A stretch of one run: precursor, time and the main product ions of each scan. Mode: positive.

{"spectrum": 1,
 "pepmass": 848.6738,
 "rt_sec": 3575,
 "ms2": [[184.0073, 100], [663.7841, 11], [665.7781, 15], [707.7442, 37], [747.6744, 34], [789.6397, 79], [790.8062, 19], [810.5779, 7], [830.7762, 12], [831.7811, 9]]}

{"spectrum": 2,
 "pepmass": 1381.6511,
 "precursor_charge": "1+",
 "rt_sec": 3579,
 "ms2": [[746.4474, 29], [752.6551, 29], [767.8595, 42], [788.7777, 36], [810.7957, 100], [811.7415, 53], [836.7747, 36], [854.5829, 37], [1338.1639, 47], [1364.0566, 66]]}

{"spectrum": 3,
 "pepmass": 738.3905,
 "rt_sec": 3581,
 "ms2": [[120.9659, 17], [164.0081, 53], [184.0729, 11], [293.2840, 9], [294.3152, 35], [295.3184, 29], [441.2368, 7], [575.5396, 21], [597.5221, 18], [695.4979, 100]]}

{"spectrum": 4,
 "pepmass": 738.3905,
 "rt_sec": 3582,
 "ms2": [[294.2684, 6], [295.3629, 4], [378.2695, 7], [400.3107, 7], [414.3367, 3], [575.5729, 3], [597.6296, 3], [615.6436, 4], [679.5161, 2], [695.5507, 100]]}

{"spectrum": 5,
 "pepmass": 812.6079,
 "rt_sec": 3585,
 "ms2": [[184.0562, 6], [627.6903, 3], [628.7067, 14], [629.7012, 5], [751.9000, 14], [752.6959, 100], [753.5950, 33]]}

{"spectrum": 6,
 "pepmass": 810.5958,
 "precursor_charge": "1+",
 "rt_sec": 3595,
 "ms2": [[146.9817, 100], [184.0732, 30], [265.2523, 2], [467.2529, 5], [605.5504, 55], [627.5315, 86], [751.5237, 29], [810.5999, 11]]}

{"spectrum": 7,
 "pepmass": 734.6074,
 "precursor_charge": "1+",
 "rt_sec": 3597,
 "ms2": [[184.0354, 100], [593.6558, 10], [636.6437, 4]]}

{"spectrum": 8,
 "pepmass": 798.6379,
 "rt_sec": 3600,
 "ms2": [[184.0304, 44], [185.0060, 4], [655.7204, 3], [656.7692, 8], [657.7034, 100], [738.7021, 4], [739.6439, 8], [755.7379, 2]]}

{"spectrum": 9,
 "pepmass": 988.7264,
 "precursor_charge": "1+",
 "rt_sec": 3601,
 "ms2": [[788.7629, 37], [808.7579, 34], [830.8412, 42], [845.0194, 26], [885.3865, 26], [928.8111, 26], [930.9687, 30], [958.9166, 53], [970.8437, 100], [972.0647, 30]]}

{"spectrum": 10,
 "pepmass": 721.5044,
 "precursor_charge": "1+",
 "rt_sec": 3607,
 "ms2": [[184.0064, 100], [185.0080, 21], [186.0032, 8], [364.3126, 6], [371.1326, 28], [372.1381, 13], [581.7004, 5], [598.6586, 4], [704.6608, 6], [705.5536, 7]]}

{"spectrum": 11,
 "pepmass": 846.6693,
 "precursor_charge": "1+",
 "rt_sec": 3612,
 "ms2": [[184.0992, 5], [661.7079, 100], [705.6796, 12], [723.6981, 4], [786.7789, 2], [787.7195, 16], [788.8489, 10], [803.7511, 6]]}

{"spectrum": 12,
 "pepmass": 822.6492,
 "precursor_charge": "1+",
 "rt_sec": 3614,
 "ms2": [[184.0064, 24], [681.6758, 100], [762.6729, 2], [763.6526, 11]]}

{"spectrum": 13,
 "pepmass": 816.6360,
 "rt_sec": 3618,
 "ms2": [[184.0115, 100], [184.9971, 29], [186.0145, 9], [605.7151, 2], [631.7189, 24], [675.5506, 3], [693.5007, 3], [757.6133, 12], [773.6763, 6]]}

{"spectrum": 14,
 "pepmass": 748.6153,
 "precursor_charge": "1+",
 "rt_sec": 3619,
 "ms2": [[184.0116, 100], [185.0266, 21], [186.0168, 8], [364.3111, 13], [385.3579, 5], [605.6580, 6], [606.7146, 9], [607.7059, 73], [705.6768, 2], [730.6981, 4]]}

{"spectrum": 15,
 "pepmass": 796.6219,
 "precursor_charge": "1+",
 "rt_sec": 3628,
 "ms2": [[183.9803, 100], [528.4778, 4], [616.8362, 5], [654.7391, 4], [655.6626, 95], [735.6589, 2], [736.6622, 36], [737.6324, 29], [752.6057, 4], [753.6649, 3]]}

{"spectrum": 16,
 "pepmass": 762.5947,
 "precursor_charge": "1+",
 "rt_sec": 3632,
 "ms2": [[183.9656, 100], [184.9549, 10], [185.9409, 3], [294.2701, 12], [577.6713, 3], [621.5971, 6], [638.6339, 2]]}

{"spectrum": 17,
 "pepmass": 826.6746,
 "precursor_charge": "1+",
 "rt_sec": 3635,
 "ms2": [[120.9659, 6], [164.0081, 5], [184.0731, 100], [185.0770, 6], [222.0139, 11], [605.5478, 4], [627.5289, 6], [643.5815, 6], [685.5497, 8], [783.5249, 7]]}

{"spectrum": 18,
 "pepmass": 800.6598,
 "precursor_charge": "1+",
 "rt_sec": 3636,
 "ms2": [[183.9942, 100], [185.0546, 16], [186.0904, 4], [620.6816, 5], [658.7343, 4], [659.6639, 27], [741.6142, 6], [757.6123, 18], [781.7725, 4], [782.7338, 25]]}

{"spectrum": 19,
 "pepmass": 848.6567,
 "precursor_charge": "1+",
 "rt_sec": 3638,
 "ms2": [[124.9997, 1], [184.0732, 17], [848.6575, 100]]}

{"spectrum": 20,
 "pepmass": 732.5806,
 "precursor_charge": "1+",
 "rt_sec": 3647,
 "ms2": [[339.3046, 15], [340.3232, 22], [364.3143, 54], [365.2967, 71], [366.2866, 36], [368.3747, 19], [392.3777, 65], [393.3455, 100], [394.3204, 61], [714.6745, 49]]}

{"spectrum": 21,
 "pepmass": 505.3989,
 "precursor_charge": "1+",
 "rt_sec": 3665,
 "ms2": [[193.2225, 7], [295.3619, 4], [364.3264, 6], [422.1195, 6], [445.3864, 13], [447.3704, 6], [469.5482, 11], [487.4614, 100], [488.3973, 18], [496.7674, 8]]}

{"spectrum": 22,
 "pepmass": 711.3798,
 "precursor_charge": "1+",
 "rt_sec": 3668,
 "ms2": [[319.2611, 21], [337.2958, 100], [339.9731, 23], [442.2542, 13], [590.6000, 35], [591.5858, 20], [612.5718, 40], [613.5830, 18], [693.6847, 16], [694.3395, 61]]}

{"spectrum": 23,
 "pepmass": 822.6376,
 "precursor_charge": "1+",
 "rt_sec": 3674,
 "ms2": [[183.9984, 100], [554.4156, 7], [639.7382, 2], [642.7863, 3], [681.6142, 48], [724.6586, 3], [762.5776, 4], [763.5912, 32]]}

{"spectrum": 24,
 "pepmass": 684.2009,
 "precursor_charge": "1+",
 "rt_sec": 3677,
 "ms2": [[149.0448, 26], [221.0844, 47], [225.0429, 23], [281.0512, 17], [285.0096, 17], [341.0177, 100], [355.0701, 65], [359.0286, 68], [400.9845, 15], [429.0884, 41]]}

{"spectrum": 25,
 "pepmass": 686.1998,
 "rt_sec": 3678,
 "ms2": [[149.0447, 41], [221.0842, 65], [341.0174, 86], [342.0179, 48], [343.0148, 94], [355.0693, 63], [357.0670, 87], [359.0283, 59], [361.0258, 59], [431.0867, 100]]}

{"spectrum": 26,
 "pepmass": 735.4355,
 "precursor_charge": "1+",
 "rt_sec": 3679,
 "ms2": [[183.9752, 41], [322.0092, 24], [361.3697, 36], [379.3756, 100], [589.6712, 9], [593.6229, 12], [594.6497, 16], [611.6092, 16], [717.7950, 12], [718.4500, 34]]}

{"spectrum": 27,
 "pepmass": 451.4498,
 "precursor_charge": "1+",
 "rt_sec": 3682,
 "ms2": [[359.4410, 4], [361.4301, 2], [377.4218, 16], [379.4424, 3], [397.4599, 100]]}

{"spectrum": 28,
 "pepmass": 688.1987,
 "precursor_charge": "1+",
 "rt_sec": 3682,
 "ms2": [[149.0447, 38], [221.0842, 43], [223.0797, 34], [341.0169, 34], [342.0178, 32], [343.0149, 100], [344.0149, 46], [345.0116, 35], [357.0674, 61], [361.0254, 72]]}

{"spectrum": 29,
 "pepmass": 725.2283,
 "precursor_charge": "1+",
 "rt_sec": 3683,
 "ms2": [[361.2820, 35], [362.3366, 12], [364.3104, 100], [365.3400, 42], [600.6523, 19], [627.7218, 17], [666.7104, 26], [681.6043, 34], [682.6544, 15], [707.6900, 16]]}

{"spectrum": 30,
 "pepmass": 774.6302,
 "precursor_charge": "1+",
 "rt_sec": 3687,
 "ms2": [[184.0188, 100], [185.0323, 16], [186.0439, 3], [504.4680, 2], [505.4144, 4], [731.6365, 3]]}

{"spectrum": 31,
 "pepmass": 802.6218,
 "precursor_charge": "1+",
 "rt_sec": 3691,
 "ms2": [[184.0222, 26], [442.3957, 3], [640.7222, 100], [661.6658, 6], [679.7509, 4], [759.6161, 39]]}

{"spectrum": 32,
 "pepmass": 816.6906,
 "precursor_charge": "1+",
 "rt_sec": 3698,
 "ms2": [[98.9838, 2], [124.9997, 9], [184.0732, 100], [185.0767, 29], [186.0775, 18]]}

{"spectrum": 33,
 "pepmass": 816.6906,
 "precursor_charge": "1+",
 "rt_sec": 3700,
 "ms2": [[183.9827, 100], [185.0070, 37], [185.9845, 21], [605.6809, 2], [631.7182, 22], [757.6633, 12], [773.7115, 5], [797.8286, 2], [798.7538, 31], [799.7821, 3]]}

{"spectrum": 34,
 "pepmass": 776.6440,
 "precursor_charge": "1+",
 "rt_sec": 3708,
 "ms2": [[184.0610, 100], [185.0307, 22], [186.0364, 5], [635.7671, 2], [652.7054, 63], [653.3187, 2]]}

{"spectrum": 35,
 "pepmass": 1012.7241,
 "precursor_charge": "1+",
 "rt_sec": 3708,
 "ms2": [[850.6733, 14], [851.6768, 3], [1012.7262, 100]]}

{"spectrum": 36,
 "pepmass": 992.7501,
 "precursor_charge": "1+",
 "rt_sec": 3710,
 "ms2": [[450.3981, 40], [603.8807, 45], [649.5553, 41], [809.7058, 55], [810.8839, 100], [932.8708, 57], [933.7057, 63], [934.8376, 38], [974.8049, 62], [976.0085, 100]]}

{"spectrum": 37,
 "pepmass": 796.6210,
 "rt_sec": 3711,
 "ms2": [[146.9820, 15], [184.0736, 59], [252.2691, 17], [264.2689, 100], [265.2721, 13], [591.5717, 17], [616.6034, 36], [737.5464, 62], [738.5496, 22], [796.6174, 17]]}

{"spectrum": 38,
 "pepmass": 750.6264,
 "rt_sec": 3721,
 "ms2": [[146.9814, 2], [184.0731, 100], [185.0768, 23], [186.0774, 11], [626.5834, 23]]}

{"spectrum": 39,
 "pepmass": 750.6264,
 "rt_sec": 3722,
 "ms2": [[184.0348, 100], [185.0051, 28], [186.0309, 8], [364.3196, 8], [387.4045, 3], [390.3244, 4], [609.6819, 4], [626.7059, 26], [707.6967, 2], [732.6760, 3]]}

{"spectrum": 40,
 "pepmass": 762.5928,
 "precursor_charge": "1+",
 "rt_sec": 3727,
 "ms2": [[184.0178, 100], [185.0064, 10], [186.0043, 5], [322.3720, 2], [577.6169, 19], [621.6776, 3], [638.7185, 4], [663.6495, 4], [744.7780, 3]]}

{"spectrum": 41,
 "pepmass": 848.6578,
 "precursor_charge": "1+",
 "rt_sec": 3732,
 "ms2": [[183.9850, 52], [662.8084, 3], [663.7499, 16], [707.6772, 100], [747.6890, 5], [788.7952, 5], [789.7627, 21], [805.7627, 4]]}

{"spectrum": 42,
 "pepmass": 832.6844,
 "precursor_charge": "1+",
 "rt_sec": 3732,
 "ms2": [[184.0732, 100], [185.0768, 5], [359.2577, 16], [361.2730, 5], [376.3933, 5], [387.2888, 18], [446.3376, 5], [474.3702, 7], [481.9459, 19], [649.5125, 5]]}

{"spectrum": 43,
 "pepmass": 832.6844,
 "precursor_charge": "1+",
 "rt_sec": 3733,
 "ms2": [[184.0257, 7], [359.3393, 12], [387.3135, 10], [446.4103, 47], [472.4154, 28], [474.4207, 100], [482.0447, 11], [633.6981, 7], [773.7211, 10], [814.7501, 25]]}

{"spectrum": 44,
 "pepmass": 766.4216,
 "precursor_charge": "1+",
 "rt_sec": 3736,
 "ms2": [[120.9658, 17], [146.9816, 18], [164.0081, 25], [184.0730, 100], [279.2679, 6], [603.5756, 9], [625.5599, 8], [668.4734, 9], [707.4980, 14], [723.5287, 30]]}

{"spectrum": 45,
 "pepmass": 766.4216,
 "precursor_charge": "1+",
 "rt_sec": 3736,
 "ms2": [[184.0497, 11], [406.2730, 5], [625.5703, 17], [641.6961, 5], [642.6941, 4], [643.6759, 4], [668.5801, 10], [707.5368, 65], [723.5573, 100], [748.6288, 6]]}

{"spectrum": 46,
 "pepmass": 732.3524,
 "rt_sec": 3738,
 "ms2": [[184.0588, 71], [339.3719, 6], [341.4001, 3], [365.4233, 4], [392.4408, 15], [393.3481, 25], [394.3389, 16], [591.6541, 100], [713.7758, 3], [714.7576, 14]]}

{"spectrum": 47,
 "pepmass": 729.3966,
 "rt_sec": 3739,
 "ms2": [[334.3851, 46], [342.0099, 32], [351.3239, 22], [390.4085, 31], [391.3517, 57], [685.4788, 18], [697.6357, 22], [710.7994, 39], [711.7017, 56], [712.4902, 100]]}

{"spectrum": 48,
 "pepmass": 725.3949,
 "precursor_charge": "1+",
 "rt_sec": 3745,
 "ms2": [[332.8228, 2], [340.0154, 25], [351.3389, 100], [706.2302, 2], [707.7400, 19], [708.4448, 47]]}

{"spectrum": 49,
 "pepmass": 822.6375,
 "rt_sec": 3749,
 "ms2": [[120.9659, 5], [146.9816, 17], [164.0082, 7], [184.0731, 100], [262.2527, 5], [617.5861, 11], [639.5677, 8], [659.5966, 8], [681.5784, 7], [763.5595, 17]]}

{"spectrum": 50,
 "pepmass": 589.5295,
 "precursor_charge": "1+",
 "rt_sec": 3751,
 "ms2": [[279.3482, 7], [515.5377, 8], [523.6591, 8], [529.4839, 16], [531.6019, 15], [545.6266, 8], [547.6089, 6], [553.6373, 7], [571.5988, 100], [572.6158, 22]]}

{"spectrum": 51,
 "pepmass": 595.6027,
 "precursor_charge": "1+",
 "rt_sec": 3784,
 "ms2": [[309.3262, 11], [310.3083, 50], [311.3127, 100], [312.3165, 57], [327.3363, 15], [328.3398, 29], [329.3427, 17]]}

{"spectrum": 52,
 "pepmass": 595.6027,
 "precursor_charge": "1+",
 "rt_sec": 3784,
 "ms2": [[309.3155, 50], [310.3359, 100], [311.3207, 68], [312.2934, 10], [327.3489, 14], [328.3620, 28], [329.3434, 18], [577.6314, 27], [578.7128, 3]]}

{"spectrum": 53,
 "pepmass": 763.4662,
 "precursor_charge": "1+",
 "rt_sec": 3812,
 "ms2": [[95.0852, 4], [97.1008, 3], [109.1008, 4], [111.1166, 2], [149.0446, 2], [184.0731, 100], [185.0766, 13], [186.0771, 3], [283.0479, 3], [322.0135, 8]]}

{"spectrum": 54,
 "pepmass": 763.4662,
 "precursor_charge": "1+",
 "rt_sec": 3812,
 "ms2": [[183.9774, 38], [283.0126, 9], [321.9858, 25], [389.3856, 41], [407.4054, 100], [506.1237, 14], [507.1356, 11], [508.1631, 10], [745.7803, 15], [746.4517, 31]]}

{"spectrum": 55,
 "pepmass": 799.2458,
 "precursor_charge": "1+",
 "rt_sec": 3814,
 "ms2": [[183.9855, 87], [184.9488, 4], [657.7216, 13], [658.7830, 9], [738.6610, 15], [739.6776, 100], [740.6340, 17], [755.6852, 6], [780.7805, 6], [781.8455, 8]]}

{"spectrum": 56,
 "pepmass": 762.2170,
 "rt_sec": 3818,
 "ms2": [[183.9788, 82], [280.9929, 21], [281.9860, 20], [282.9984, 42], [431.0696, 25], [505.1232, 39], [506.1515, 25], [507.0848, 43], [620.6376, 100], [621.6384, 32]]}

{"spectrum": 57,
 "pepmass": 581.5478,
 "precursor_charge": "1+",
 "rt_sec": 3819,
 "ms2": [[239.1753, 11], [240.1856, 5], [257.2777, 5], [267.2405, 8], [268.2395, 5], [313.2663, 57], [339.2922, 7], [545.6354, 9], [563.6011, 100]]}

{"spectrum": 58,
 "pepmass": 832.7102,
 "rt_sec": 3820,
 "ms2": [[184.0108, 36], [185.0776, 5], [385.2675, 9], [448.3966, 46], [668.7343, 11], [669.7542, 27], [670.7364, 100], [773.7179, 5], [789.6786, 19], [814.7548, 22]]}

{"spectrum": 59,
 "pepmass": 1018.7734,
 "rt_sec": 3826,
 "ms2": [[427.7501, 16], [558.7955, 20], [836.8808, 20], [838.7003, 29], [856.7316, 42], [857.7483, 19], [942.8274, 16], [959.6829, 28], [975.0002, 17], [1000.8184, 100]]}

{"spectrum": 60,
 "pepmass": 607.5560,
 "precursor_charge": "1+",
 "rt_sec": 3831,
 "ms2": [[265.2283, 39], [266.2224, 43], [267.2155, 24], [268.2039, 19], [323.3329, 16], [339.2844, 33], [361.3756, 23], [379.3765, 44], [551.3654, 75], [589.6503, 100]]}

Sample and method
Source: Homo sapiens
MS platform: LTQ Orbitrap Velos
Preparation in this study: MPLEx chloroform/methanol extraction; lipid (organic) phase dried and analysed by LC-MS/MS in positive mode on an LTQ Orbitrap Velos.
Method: lipidomics, positive mode
Material: Calu-3 2B4 cells
Time: 3 hours
Treatment: MERS-CoV expressing RFP infection
Dataset: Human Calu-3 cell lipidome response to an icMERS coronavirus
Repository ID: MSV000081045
